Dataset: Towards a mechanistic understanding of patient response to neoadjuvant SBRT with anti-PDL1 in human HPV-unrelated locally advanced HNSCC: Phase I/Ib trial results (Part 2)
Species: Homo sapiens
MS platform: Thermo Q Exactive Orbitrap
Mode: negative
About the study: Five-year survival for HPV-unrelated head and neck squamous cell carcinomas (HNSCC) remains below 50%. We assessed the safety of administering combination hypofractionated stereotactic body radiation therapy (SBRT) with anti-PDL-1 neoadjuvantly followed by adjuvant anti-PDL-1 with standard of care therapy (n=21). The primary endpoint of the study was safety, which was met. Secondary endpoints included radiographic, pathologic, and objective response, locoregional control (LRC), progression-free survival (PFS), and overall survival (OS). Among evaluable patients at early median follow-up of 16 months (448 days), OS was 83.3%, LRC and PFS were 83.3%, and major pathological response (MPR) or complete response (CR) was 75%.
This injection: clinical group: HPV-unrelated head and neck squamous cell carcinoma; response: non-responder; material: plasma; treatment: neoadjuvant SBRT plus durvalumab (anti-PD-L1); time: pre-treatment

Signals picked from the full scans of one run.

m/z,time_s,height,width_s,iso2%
229.108,105,5.2e4,3,-
248.973,105,4.8e4,2,-
90.932,105,4.6e4,4,-
240.911,105,4.6e4,2,-
245.067,105,4.4e4,1,-
218.959,105,3.8e4,3,-
357.141,105,3.7e4,1,-
162.933,105,3.6e4,3,-
91.930,105,3.4e4,3,-
285.134,105,3.3e4,2,-
215.092,105,2.9e4,5,-
118.965,105,2.7e4,54,-
177.968,105,2.5e4,3,-
177.055,105,2.5e4,3,-
220.960,105,2.2e4,2,-
144.998,105,2.2e4,2,-
148.949,105,2.2e4,8,-
217.002,105,2.0e4,2,-
261.914,105,1.8e4,4,-
226.965,105,1.7e4,7,-
144.942,105,1.5e4,2,-
136.039,105,1.4e4,9,-
206.942,105,1.7e5,27,-
528.263,105,1.6e5,2,-
254.994,105,1.5e5,2,-
288.620,105,1.2e5,1,-
155.070,105,1.1e5,2,-
316.965,105,1.0e5,1,-
243.123,105,9.5e4,3,-
258.171,105,8.1e4,3,-
160.938,105,8.0e4,3,-
151.050,105,6.5e4,1,-
163.951,105,6.2e4,2,-
327.652,105,6.1e4,1,-
145.086,105,5.8e4,8,-
525.270,105,5.6e4,1,-
194.923,105,5.4e4,2,-
315.127,105,5.2e4,1,-
151.039,105,5.1e4,2,-
147.920,105,4.9e4,3,-
217.144,105,4.8e4,2,-
241.108,105,4.1e4,2,-
207.941,105,4.0e4,4,-
91.002,105,3.6e4,23,-
291.018,105,3.6e4,2,-
102.932,105,3.6e4,3,-
171.138,105,3.2e4,11,-
92.973,105,3.1e4,13,-
237.077,105,2.5e4,5,-
217.107,105,2.3e4,4,-
87.044,105,2.2e4,5,-
259.119,105,2.0e4,4,-
162.019,105,2.0e4,2,-
99.044,105,1.9e4,7,-
156.066,105,1.9e4,3,-
221.957,105,1.9e4,2,-
218.982,105,1.8e4,3,-
115.005,105,1.7e4,11,-
182.009,105,1.7e4,2,-
208.939,105,1.6e4,3,-
125.059,105,1.4e4,3,-
257.139,105,1.8e5,3,-
185.074,105,1.7e5,2,-
309.101,105,1.1e5,1,-
387.185,105,9.8e4,2,-
261.134,105,8.9e4,2,-
115.075,105,8.4e4,17,-
153.091,105,7.7e4,2,-
289.636,105,6.5e4,2,-
291.136,105,6.2e4,2,-
336.159,105,6.0e4,2,-
510.253,105,5.4e4,2,-
511.255,105,5.1e4,2,-
129.091,105,5.0e4,4,-
195.065,105,4.8e4,5,-
125.096,105,3.6e4,2,-
181.086,105,3.4e4,2,-
329.160,105,3.1e4,3,-
542.269,105,2.7e4,2,-
317.161,105,2.7e4,2,-
371.157,105,2.7e4,2,-
198.113,105,2.7e4,2,-
283.119,105,2.5e4,2,-
122.023,105,2.4e4,16,-
267.124,105,2.2e4,3,-
301.129,105,2.1e4,3,-
301.166,105,1.9e4,4,-
297.134,105,1.7e4,5,-
127.039,105,1.4e4,18,-
383.153,106,1.7e5,2,-
385.169,106,1.6e5,3,-
259.155,106,1.4e5,2,-
130.065,106,1.3e5,3,-
192.082,106,1.1e5,2,-
613.359,106,1.0e5,2,-
256.628,106,1.0e5,1,-
174.055,106,1.0e5,2,-
119.049,106,9.1e4,1,-
269.140,106,7.4e4,3,-
197.081,106,7.2e4,2,-
261.631,106,6.8e4,2,-
415.197,106,6.4e4,1,-
215.001,106,5.9e4,2,-
255.233,106,5.6e4,39,-
227.092,106,4.6e4,3,-
155.107,106,4.3e4,2,-
211.097,106,4.3e4,7,-
273.134,106,3.5e4,4,-
287.150,106,3.2e4,7,-
207.065,106,3.2e4,2,-
353.161,106,3.1e4,2,-
113.023,106,3.0e4,7,-
509.239,106,2.9e4,3,-
165.055,106,2.9e4,5,-
299.150,106,2.8e4,3,-
127.075,106,2.1e4,8,-
201.022,106,1.1e5,2,-
328.162,106,9.5e4,2,-
271.155,106,8.5e4,4,-
372.130,106,6.3e4,1,-
206.082,106,1.9e4,2,-
413.200,107,1.5e5,2,-
277.002,107,1.2e5,2,-
223.097,107,1.1e5,2,-
627.375,107,8.8e4,2,-
243.033,107,7.6e4,1,-
217.017,107,6.5e4,2,-
455.228,107,4.5e4,1,-
417.213,107,4.2e4,2,-
93.000,107,4.0e4,6,-
179.107,107,2.0e4,3,-
175.079,107,8.7e4,4,-
157.068,107,6.1e4,3,-
465.249,107,5.0e4,2,-
446.291,107,4.1e4,2,-
329.170,107,3.1e4,2,-
464.301,107,2.9e4,3,-
397.170,107,2.2e4,2,-
133.065,107,2.1e4,3,-
139.075,107,2.0e4,5,-
183.102,107,8.8e4,4,-
300.044,107,6.9e4,3,-
565.302,107,6.9e4,3,-
443.155,107,6.6e4,2,-
321.147,107,4.8e4,2,-
499.291,107,3.0e4,2,-
497.276,107,2.8e4,2,-
469.226,107,1.3e4,2,-
201.112,108,1.7e5,2,-
371.190,108,1.5e5,2,-
301.041,108,5.2e4,3,-
227.038,108,5.1e4,1,-
179.070,108,4.5e4,3,-
141.091,108,3.9e4,6,-
342.000,108,3.2e4,4,-
237.022,108,2.9e4,1,-
181.123,108,2.3e4,2,-
352.086,108,2.2e4,1,-
445.244,108,1.9e4,2,-
157.011,108,1.6e4,5,-
167.107,108,1.5e4,2,-
167.070,108,9.9e3,3,-
248.080,108,1.7e5,2,-
345.050,108,1.6e5,8,-
199.804,108,1.4e5,7,-
221.067,108,1.3e5,5,-
363.060,108,1.1e5,3,-
281.132,108,8.8e4,2,-
267.072,108,8.4e4,4,-
280.124,108,8.2e4,2,-
443.141,108,4.9e4,5,-
377.022,108,4.9e4,4,-
590.346,108,4.7e4,9,-
276.054,108,4.1e4,5,-
209.085,108,3.9e4,5,-
273.171,108,3.7e4,4,-
353.031,108,3.6e4,4,-
162.838,108,3.6e4,4,-
339.002,108,2.7e4,5,-
283.155,108,2.6e4,6,-
197.118,108,2.5e4,7,-
297.065,108,2.3e4,6,-
265.093,108,2.1e4,6,-
341.003,108,2.0e4,4,-
307.052,108,2.0e4,4,-
94.924,108,2.0e4,7,-
307.065,108,1.7e4,3,-
226.145,108,1.6e4,2,-
197.020,108,1.6e4,2,-
142.050,108,1.5e4,4,-
76.968,108,1.5e4,5,-
229.067,108,1.4e4,2,-
343.071,108,1.3e4,9,-
567.317,108,1.4e5,2,-
225.113,108,1.4e5,3,-
399.919,108,9.6e4,4,99
505.208,108,7.6e4,2,-
486.138,108,5.6e4,2,-
146.024,108,5.5e4,5,-
403.913,108,3.7e4,3,-
